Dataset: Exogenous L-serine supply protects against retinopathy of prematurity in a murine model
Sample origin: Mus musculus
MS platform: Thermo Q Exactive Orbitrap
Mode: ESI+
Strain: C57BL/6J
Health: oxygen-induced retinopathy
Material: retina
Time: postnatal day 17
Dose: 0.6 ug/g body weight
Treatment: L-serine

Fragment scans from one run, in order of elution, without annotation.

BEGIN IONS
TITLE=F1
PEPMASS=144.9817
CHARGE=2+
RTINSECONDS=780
157.2582 17
133.9937 17
121.9658 97
88.4599 20
84.6775 24
78.3576 30
64.0918 16
62.9297 100
62.2107 19
61.4956 22
END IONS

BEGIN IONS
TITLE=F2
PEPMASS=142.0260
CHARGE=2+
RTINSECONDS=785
115.5360 68
109.5135 68
88.4551 72
84.6773 81
78.3551 100
78.3243 67
69.8915 81
66.7084 71
62.8427 74
61.3608 68
END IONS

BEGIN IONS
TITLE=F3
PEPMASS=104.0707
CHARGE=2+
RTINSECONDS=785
104.0708 3
87.0445 100
86.0605 26
84.6760 2
78.3586 3
69.0341 62
68.0501 5
62.9296 6
59.1761 2
58.0658 3
END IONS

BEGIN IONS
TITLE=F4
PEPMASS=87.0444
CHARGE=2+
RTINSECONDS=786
87.0445 100
78.3581 1
78.3269 1
70.0375 16
69.0341 2
64.8019 1
63.1166 1
62.2114 1
61.2297 1
60.4475 2
END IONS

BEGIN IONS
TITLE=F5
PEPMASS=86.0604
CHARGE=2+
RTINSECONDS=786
86.0605 29
69.0341 100
68.0501 6
END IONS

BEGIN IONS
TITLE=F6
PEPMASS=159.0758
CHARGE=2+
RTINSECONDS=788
159.0761 16
115.0863 3
114.0551 9
113.0710 40
100.6430 2
70.0657 100
68.0503 2
60.7070 2
END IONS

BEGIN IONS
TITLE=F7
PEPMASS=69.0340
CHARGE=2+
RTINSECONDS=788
88.3976 2
84.6771 2
78.3576 2
69.0341 100
64.2344 1
63.8112 1
62.2120 1
60.9011 2
59.6804 2
53.0029 8
END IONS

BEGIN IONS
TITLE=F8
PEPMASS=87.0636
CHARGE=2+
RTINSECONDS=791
80.5173 6
78.3592 8
70.0374 100
69.0532 13
69.0340 17
63.5318 8
62.7044 7
61.7595 7
60.8376 8
60.4477 6
END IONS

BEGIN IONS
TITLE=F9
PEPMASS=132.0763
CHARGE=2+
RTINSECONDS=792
133.9916 6
132.0768 39
100.6426 7
90.0553 100
88.4560 7
78.7598 6
78.3550 9
63.2563 7
62.2122 7
62.1627 7
END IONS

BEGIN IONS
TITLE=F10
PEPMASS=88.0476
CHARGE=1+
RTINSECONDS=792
88.0478 100
71.0385 14
69.9176 5
69.8921 4
60.0618 4
56.9884 3
END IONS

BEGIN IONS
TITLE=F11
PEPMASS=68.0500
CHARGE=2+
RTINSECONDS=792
84.6754 1
78.3588 1
69.8917 1
68.0501 100
63.2544 1
60.9678 1
END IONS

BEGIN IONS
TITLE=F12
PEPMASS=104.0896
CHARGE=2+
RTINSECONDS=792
87.0445 100
86.0605 26
84.6775 3
78.3583 3
69.0341 67
68.0499 6
63.3936 2
62.7065 2
62.1627 3
59.1767 2
END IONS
